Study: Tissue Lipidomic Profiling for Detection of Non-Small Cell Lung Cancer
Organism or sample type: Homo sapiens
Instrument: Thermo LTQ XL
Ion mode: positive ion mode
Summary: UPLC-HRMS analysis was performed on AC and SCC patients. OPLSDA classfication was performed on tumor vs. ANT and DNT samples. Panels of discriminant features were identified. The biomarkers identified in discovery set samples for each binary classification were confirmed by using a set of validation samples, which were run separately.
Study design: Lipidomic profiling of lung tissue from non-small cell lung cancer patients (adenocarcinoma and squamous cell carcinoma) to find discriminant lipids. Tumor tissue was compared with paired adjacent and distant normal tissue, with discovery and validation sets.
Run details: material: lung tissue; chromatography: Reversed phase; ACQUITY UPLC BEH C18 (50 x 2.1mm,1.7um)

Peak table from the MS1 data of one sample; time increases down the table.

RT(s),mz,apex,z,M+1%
31,262.2375,3.2e6,-,-
31,126.1277,2.9e6,-,-
31,194.0221,2.6e6,-,-
31,114.0664,2.4e6,-,-
31,209.0920,2.4e6,-,-
31,585.2878,2.1e6,-,-
31,311.9056,2.0e6,-,-
31,194.1151,1.9e6,-,-
31,302.9252,1.7e6,-,-
31,629.3138,1.6e6,-,-
31,264.8442,1.6e6,-,-
31,172.1330,1.5e6,-,-
31,203.9319,1.5e6,-,-
31,321.9343,1.4e6,-,-
31,291.2066,1.3e6,-,-
31,222.9880,1.3e6,-,-
31,171.9815,1.3e6,-,-
31,236.0794,1.3e6,-,-
31,192.0654,1.3e6,-,-
31,209.9962,1.3e6,-,-
31,381.0788,1.2e6,-,-
31,276.9225,1.1e6,-,-
31,178.0240,1.1e6,-,-
31,269.0297,9.8e5,-,-
31,306.2635,9.7e5,-,-
31,241.9977,9.4e5,-,-
31,216.0145,8.5e5,-,-
31,292.8965,8.1e5,-,-
31,220.1056,7.2e5,-,-
31,218.9652,6.7e5,-,-
33,150.0582,4.8e6,-,-
33,207.1490,4.1e6,-,-
33,122.9246,4.1e6,-,-
33,273.1669,3.4e6,-,-
33,174.0386,2.9e6,-,-
33,197.1008,2.8e6,-,-
33,233.1647,2.6e6,-,-
33,191.0765,2.5e6,-,-
33,226.0448,2.5e6,-,-
33,166.9507,2.3e6,-,-
33,219.0827,2.2e6,-,-
33,258.8992,1.8e6,-,-
33,303.9126,1.8e6,-,-
33,215.1252,1.7e6,-,-
33,289.1408,1.5e6,-,-
33,235.0566,1.5e6,-,-
33,163.9777,1.2e6,-,-
33,543.1319,1.2e6,-,-
33,120.0034,1.1e6,-,-
33,337.1047,1.1e6,-,-
33,190.9119,1.0e6,-,-
33,215.9645,9.7e5,-,-
33,213.0747,9.4e5,-,-
33,332.2430,8.4e5,-,-
33,253.9469,8.4e5,-,-
33,150.1125,8.1e5,-,-
34,389.2505,5.9e6,-,-
34,331.2089,5.1e6,-,-
34,463.2662,4.8e6,-,-
34,447.2928,3.6e6,-,-
34,119.0841,3.5e6,-,-
34,405.2244,3.2e6,-,-
34,250.1776,3.0e6,-,-
34,120.0657,2.7e6,-,-
34,104.1114,2.1e6,-,-
34,287.1826,2.0e6,-,-
34,133.0317,1.5e6,-,-
34,207.0505,1.4e6,-,-
34,361.1982,1.3e6,-,-
34,407.2901,1.3e6,-,-
34,312.2520,1.2e6,-,-
34,238.1410,1.1e6,-,-
34,269.0879,1.1e6,-,-
34,133.0607,1.0e6,-,-
34,292.2266,9.8e5,-,-
34,204.1054,8.2e5,-,-
34,186.1487,6.9e5,-,-
36,290.2684,7.4e6,1,17
36,547.1061,6.5e6,1,35
36,570.2458,5.6e6,1,34
36,465.0264,5.6e6,-,-
36,579.3500,5.3e6,1,28
36,130.0499,5.3e6,-,-
36,488.3342,4.6e6,-,-
36,104.1096,3.9e6,-,-
36,347.1829,3.8e6,-,-
36,554.2719,3.7e6,1,41
36,505.3341,3.4e6,-,-
36,563.3760,3.0e6,-,-
36,136.0757,2.7e6,-,-
36,206.0551,2.6e6,-,-
36,345.2241,2.5e6,-,-
36,621.4179,2.5e6,-,-
36,267.1225,2.1e6,-,-
36,326.1420,1.8e6,-,-
36,200.0405,1.7e6,-,-
36,105.1044,1.6e6,-,-
36,222.0291,1.5e6,-,-
36,165.0546,1.5e6,-,-
36,120.1020,1.5e6,-,-
36,303.1564,1.3e6,-,-
36,288.2168,1.2e6,-,-
36,193.9826,1.1e6,-,-
36,286.2013,1.0e6,-,-
36,367.2686,9.0e5,-,-
36,200.1644,7.4e5,-,-
36,432.2797,7.2e5,-,-
36,146.0600,6.4e5,-,-
38,839.3391,6.3e6,1,49
38,521.3082,6.0e6,1,21
38,546.3054,5.6e6,1,35
38,472.3606,4.8e6,-,-
38,530.2744,4.6e6,1,31
38,637.3913,4.4e6,-,-
38,427.0705,4.0e6,-,-
38,158.1538,3.5e6,-,-
38,467.0234,3.4e6,-,-
38,476.2637,3.1e6,-,-
38,228.1957,2.9e6,-,-
38,453.1341,2.5e6,-,-
38,532.2903,2.5e6,-,-
38,419.2397,2.5e6,-,-
38,753.4749,2.4e6,-,-
38,504.2586,2.4e6,-,-
38,403.2663,2.1e6,-,-
38,274.4008,1.9e6,-,-
38,442.3371,1.9e6,-,-
38,216.1592,1.8e6,-,-
38,679.4589,1.6e6,-,-
38,580.2899,1.6e6,-,-
38,449.0524,1.6e6,-,-
38,170.1174,1.6e6,-,-
38,696.4358,1.5e6,-,-
38,214.1799,1.5e6,-,-
38,309.2269,1.5e6,-,-
38,134.0633,1.5e6,-,-
38,499.1149,1.4e6,-,-
38,398.3110,1.4e6,-,-
38,373.2555,1.4e6,-,-
38,105.0701,1.3e6,-,-
38,528.2699,1.3e6,-,-
38,737.5010,1.2e6,-,-
38,316.2480,1.2e6,-,-
38,147.0650,9.5e5,-,-
38,106.0502,8.1e5,-,-
40,444.0973,3.8e6,-,-
40,295.1171,3.7e6,-,-
40,450.3786,3.5e6,1,29
40,446.0938,3.2e6,-,-
40,500.3785,3.1e6,-,-
40,593.3651,2.9e6,-,-
40,851.3962,2.5e6,1,65
40,477.2823,2.5e6,-,-
40,710.4576,2.5e6,-,-
40,429.0673,2.3e6,-,-
40,217.1658,2.2e6,-,-
40,754.4816,2.1e6,-,-
40,456.3520,2.1e6,-,-
40,532.3607,1.9e6,-,-
40,352.2244,1.8e6,-,-
40,846.4405,1.7e6,-,-
40,688.4772,1.6e6,-,-
40,133.0646,1.5e6,-,-
40,130.1226,1.4e6,-,-
40,494.4048,1.4e6,-,-
40,389.3086,1.4e6,-,-
40,178.0586,1.3e6,-,-
40,457.3592,1.3e6,-,-
40,286.1432,1.2e6,-,-
40,360.2740,1.2e6,-,-
40,121.0649,1.2e6,-,-
40,315.2027,1.1e6,-,-
40,389.2294,9.6e5,-,-
40,103.8013,9.0e5,-,-
41,368.2792,6.7e6,1,27
41,397.2005,3.5e6,1,40
41,616.4624,3.5e6,1,43
41,558.4202,3.4e6,-,-
41,674.5041,2.9e6,1,47
41,246.1519,2.7e6,-,-
41,192.1381,2.6e6,-,-
41,600.4258,2.6e6,-,-
41,540.3065,2.4e6,-,-
41,514.3943,2.2e6,-,-
41,811.5161,2.1e6,-,-
41,386.2895,2.0e6,-,-
41,412.3052,1.9e6,-,-
41,385.3592,1.6e6,-,-
41,438.3204,1.5e6,-,-
41,869.5582,1.4e6,-,-
41,270.2426,1.3e6,-,-
41,489.3382,1.3e6,-,-
41,397.2691,1.2e6,-,-
41,489.3036,1.2e6,-,-
41,447.2714,1.2e6,-,-
41,314.2688,1.1e6,-,-
41,118.0653,1.0e6,-,-
41,334.2350,9.6e5,-,-
41,113.2902,8.9e5,-,-
41,265.2003,6.1e5,-,-
42,286.3101,7.7e6,1,16
42,288.2891,6.7e6,1,17
42,473.2644,5.2e6,-,-
42,244.2630,3.8e6,-,-
42,186.2214,3.6e6,-,-
42,500.3000,3.4e6,1,37
42,790.5872,2.9e6,1,51
42,498.2590,2.8e6,-,-
42,488.3002,2.2e6,-,-
42,260.1673,1.8e6,-,-
42,342.2637,1.7e6,-,-
42,136.0214,1.4e6,-,-
42,350.2089,1.4e6,-,-
42,368.3005,1.4e6,-,-
42,128.0706,1.3e6,-,-
42,431.2981,1.2e6,-,-
42,336.2506,1.2e6,-,-
42,200.2371,1.1e6,-,-
42,561.3165,1.1e6,-,-
43,345.2035,5.0e6,-,-
43,394.2948,4.9e6,-,-
43,316.2841,4.4e6,1,27
43,474.2844,4.2e6,1,36
43,294.2426,3.9e6,-,-
43,388.3051,3.8e6,-,-
43,572.4359,2.9e6,1,41
43,732.5453,2.8e6,-,-
43,446.2530,2.7e6,-,-
43,426.3420,2.6e6,-,-
43,630.4785,2.5e6,-,-
43,324.2741,2.2e6,-,-
43,385.2699,2.2e6,-,-
43,301.1772,2.0e6,-,-
43,295.2016,1.8e6,-,-
43,332.1985,1.8e6,-,-
43,434.3836,1.6e6,-,-
43,285.2031,1.4e6,-,-
43,134.0447,1.4e6,-,-
43,433.1769,1.2e6,-,-
43,732.4433,1.1e6,-,-
43,329.2188,7.1e5,-,-
44,126.1026,7.6e6,-,-
44,414.3209,6.1e6,1,26
44,147.1126,6.0e6,-,-
44,188.1755,4.4e6,-,-
44,156.0766,4.3e6,-,-
44,130.0862,4.2e6,-,-
44,368.3132,4.0e6,1,24
44,412.3392,3.8e6,1,22
44,484.3837,3.3e6,-,-
44,256.2631,3.2e6,-,-
44,464.3364,3.1e6,-,-
44,189.1344,3.1e6,-,-
44,848.6290,2.9e6,1,49
44,307.2473,2.7e6,-,-
44,263.2214,2.7e6,-,-
44,420.3097,2.3e6,-,-
44,384.2870,2.0e6,-,-
44,746.5614,1.9e6,1,38
44,329.2294,1.8e6,-,-
44,505.3138,1.5e6,-,-
44,341.2429,1.4e6,-,-
44,428.3131,1.4e6,-,-
44,241.0309,1.2e6,-,-
44,462.3532,1.2e6,-,-
44,907.6724,1.1e6,-,-
44,274.1833,7.3e5,-,-
46,361.2732,4.5e6,1,27
46,553.3130,4.2e6,1,34
46,314.3412,3.7e6,-,-
46,401.3734,3.4e6,1,38
46,597.3390,2.8e6,-,-
46,621.3024,2.6e6,-,-
46,688.5197,2.2e6,1,53
46,542.4256,2.1e6,-,-
46,597.3028,1.7e6,-,-
46,491.3737,1.6e6,-,-
46,641.3647,1.6e6,-,-
46,465.3432,1.6e6,-,-
46,603.2922,1.5e6,-,-
46,643.2840,1.3e6,-,-
46,369.3470,1.3e6,-,-
46,664.4618,1.3e6,-,-
46,546.2821,1.3e6,-,-
46,964.7116,1.2e6,-,-
46,171.1490,1.2e6,-,-
46,122.1258,8.7e5,-,-
46,142.0263,6.6e5,-,-
48,488.3576,7.6e6,1,27
48,279.1588,6.9e6,-,-
48,465.2608,6.4e6,1,28
48,258.2789,6.3e6,1,18
48,532.3838,5.7e6,1,42
48,316.3206,4.6e6,-,-
48,576.4099,4.3e6,1,28
48,205.0857,3.3e6,-,-
48,279.2313,3.2e6,-,-
48,466.3522,3.1e6,1,37
48,286.2737,2.9e6,-,-
48,518.3254,2.7e6,-,-
48,620.4363,2.1e6,1,59
48,209.0806,2.1e6,-,-
48,472.3412,1.9e6,-,-
48,804.6027,1.9e6,-,-
48,301.1407,1.9e6,-,-
48,191.0700,1.7e6,-,-
48,261.2211,1.6e6,-,-
48,328.3569,1.5e6,-,-
48,341.3159,1.4e6,-,-
48,491.2764,1.3e6,-,-
48,440.3572,1.3e6,-,-
48,396.3308,1.3e6,-,-
48,522.2822,1.3e6,-,-
48,189.1596,1.2e6,-,-
48,810.5555,1.1e6,-,-
48,473.2501,1.1e6,-,-
48,332.3308,1.1e6,-,-
50,350.3160,6.8e6,1,20
50,421.2345,5.3e6,1,23
50,405.2609,3.7e6,-,-
50,568.3389,3.2e6,-,-
50,449.2868,3.1e6,-,-
50,390.3368,2.5e6,-,-
50,268.2632,2.4e6,-,-
50,520.3937,2.4e6,-,-
50,658.5094,2.3e6,-,-
50,549.4156,2.2e6,2,59
50,493.3130,1.8e6,-,-
50,398.3612,1.7e6,-,-
50,766.5298,1.5e6,-,-
50,392.3145,1.5e6,-,-
50,862.6449,1.3e6,-,-
50,358.3312,1.0e6,-,-
50,363.2891,9.9e5,-,-
50,113.0842,8.7e5,-,-
50,457.2763,8.3e5,-,-
50,276.2319,7.9e5,-,-
50,506.2647,7.6e5,-,-
52,288.1988,6.5e6,1,15
52,354.3363,5.3e6,1,21
52,356.2789,4.4e6,1,26
52,366.3363,4.2e6,-,-
52,348.2870,3.9e6,-,-
52,326.3777,3.8e6,-,-
52,422.3032,3.7e6,1,21
52,678.4777,3.5e6,1,43
52,524.2748,3.4e6,-,-
52,376.3317,3.2e6,1,27
52,377.2084,3.1e6,-,-
52,329.2087,2.7e6,-,-
52,582.2950,2.6e6,-,-
52,722.5036,2.5e6,-,-
52,313.2346,2.5e6,-,-
52,492.3677,2.4e6,-,-
52,364.2607,2.2e6,-,-
52,383.2786,2.2e6,-,-
52,566.3210,1.9e6,-,-
52,462.3412,1.6e6,-,-
52,361.2342,1.3e6,-,-
52,540.2481,1.3e6,-,-
52,920.6864,1.2e6,-,-
52,352.3056,1.1e6,-,-
52,655.3812,9.8e5,-,-
53,291.2526,6.4e6,1,18
53,595.5402,5.5e6,1,43
53,542.3215,5.2e6,1,27
53,558.2951,5.0e6,1,39
53,590.4256,4.7e6,1,39
53,634.4516,4.3e6,1,35
53,411.3762,4.1e6,-,-
53,281.2949,3.6e6,-,-
53,386.3260,3.3e6,1,24
53,416.3544,3.1e6,-,-
53,308.2793,2.7e6,-,-
53,570.3554,2.5e6,1,38
53,343.3315,2.5e6,-,-
53,322.2715,2.3e6,-,-
53,308.2943,2.1e6,-,-
53,578.4365,2.0e6,2,62
53,572.3346,1.9e6,-,-
53,339.3004,1.8e6,-,-
53,362.2454,1.8e6,-,-
53,611.3552,1.5e6,-,-
53,185.0765,1.5e6,-,-
53,716.5502,1.3e6,-,-
53,581.5619,1.2e6,-,-
53,211.0926,9.4e5,-,-
53,335.2790,9.3e5,-,-
53,386.3987,9.2e5,-,-
53,372.3467,8.8e5,-,-
53,136.0868,7.9e5,-,-
54,530.2876,5.1e6,1,31
54,324.2893,4.5e6,-,-
54,546.3995,4.0e6,1,40
54,555.2922,3.5e6,1,36
54,573.3028,3.1e6,-,-
54,474.3574,2.5e6,-,-
54,263.2366,2.2e6,-,-
54,266.2839,2.1e6,-,-
54,567.3283,2.1e6,-,-
